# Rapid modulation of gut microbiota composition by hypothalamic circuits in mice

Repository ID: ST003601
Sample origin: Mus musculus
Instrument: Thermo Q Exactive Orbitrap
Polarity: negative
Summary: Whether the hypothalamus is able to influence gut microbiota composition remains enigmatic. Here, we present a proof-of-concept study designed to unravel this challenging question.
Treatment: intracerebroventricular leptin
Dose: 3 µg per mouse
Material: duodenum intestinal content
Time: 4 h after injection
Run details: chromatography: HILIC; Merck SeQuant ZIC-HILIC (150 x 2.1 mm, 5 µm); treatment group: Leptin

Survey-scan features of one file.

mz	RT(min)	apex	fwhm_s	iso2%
294.094	2.97	2.9e5	13	-
234.044	2.97	1.8e5	19	-
160.843	2.97	1.3e5	26	-
162.840	2.97	1.1e5	32	-
405.213	2.97	9.6e4	13	-
274.093	2.97	9.6e4	16	-
427.107	2.97	6.1e4	13	-
115.922	2.97	4.0e4	32	-
121.031	2.97	3.8e4	26	-
441.176	3.03	3.7e5	13	-
267.075	3.03	3.5e5	13	-
429.177	3.03	3.4e5	23	-
245.012	3.03	2.6e5	32	-
193.036	3.03	2.4e5	13	-
183.006	3.03	1.6e5	52	-
147.031	3.03	1.6e5	13	-
426.188	3.03	1.1e5	13	-
647.346	3.03	9.9e4	22	-
390.123	3.03	8.9e4	19	-
138.021	3.03	7.2e4	120	-
343.082	3.08	3.7e5	13	-
133.993	3.08	1.3e5	19	-
556.296	3.08	8.8e4	22	-
197.991	3.08	8.2e4	16	-
359.011	3.08	5.7e4	13	-
91.001	3.14	6.0e5	94	-
433.208	3.19	1.1e5	22	-
509.238	3.19	7.2e4	29	-
80.966	3.24	1.3e5	42	-
624.254	3.24	1.0e5	13	-
95.953	3.24	4.4e4	13	-
126.952	3.24	3.8e4	78	-
224.804	3.29	7.5e5	16	-
124.956	3.29	5.8e5	61	-
226.802	3.29	5.1e5	10	-
179.039	3.29	2.4e5	16	-
111.976	3.29	2.3e5	13	-
128.321	3.29	2.2e5	16	-
122.977	3.29	2.1e5	26	-
112.982	3.29	2.0e5	16	-
79.957	3.29	1.5e5	16	-
160.062	3.29	1.1e5	19	-
445.208	3.29	1.0e5	23	-
82.946	3.29	9.2e4	45	-
136.972	3.29	9.0e4	29	-
155.000	3.29	7.7e4	23	-
271.903	3.29	6.5e4	16	-
228.799	3.29	6.2e4	16	-
137.976	3.29	5.7e4	55	-
175.003	3.29	4.3e4	55	-
333.007	3.35	5.5e5	13	-
545.277	3.35	5.4e5	13	-
378.159	3.35	5.4e5	16	-
494.258	3.35	4.8e5	19	-
527.267	3.35	4.5e5	16	-
137.968	3.35	4.4e5	29	-
194.046	3.35	4.0e5	10	-
364.180	3.35	3.5e5	16	-
296.981	3.35	3.3e5	16	-
334.133	3.35	3.1e5	13	-
528.262	3.35	3.0e5	13	-
134.896	3.35	2.6e5	16	-
531.298	3.35	2.2e5	23	-
155.875	3.35	1.9e5	13	-
318.102	3.35	1.6e5	19	-
290.107	3.35	1.5e5	16	-
308.117	3.35	1.4e5	26	-
512.581	3.35	1.4e5	13	-
362.164	3.35	1.4e5	16	-
118.905	3.35	1.3e5	19	-
294.101	3.35	1.0e5	16	-
265.148	3.35	9.7e4	29	-
404.175	3.35	9.2e4	13	-
376.144	3.35	8.6e4	16	-
360.149	3.35	8.4e4	16	-
136.893	3.35	7.7e4	29	-
511.965	3.35	6.9e4	16	-
325.184	3.35	6.7e4	45	-
633.365	3.35	6.4e4	23	-
310.932	3.35	6.2e4	29	-
79.954	3.35	5.9e4	26	-
375.166	3.40	7.1e5	16	-
698.372	3.40	2.6e5	10	-
235.049	3.40	2.6e5	13	-
216.981	3.40	1.3e5	13	-
300.018	3.40	7.6e4	13	-
237.047	3.40	6.8e4	10	-
547.294	3.40	5.7e4	32	-
225.088	3.40	4.9e4	39	-
685.341	3.46	5.3e5	13	-
262.068	3.46	2.9e5	13	-
339.055	3.46	2.9e5	16	-
510.289	3.46	2.6e5	23	-
395.208	3.46	4.9e4	16	-
72.993	3.46	3.8e4	52	-
194.989	3.46	3.8e4	130	-
425.219	3.46	3.7e4	23	-
365.070	3.51	5.6e5	23	-
239.077	3.51	3.1e5	13	-
467.192	3.51	2.9e5	13	-
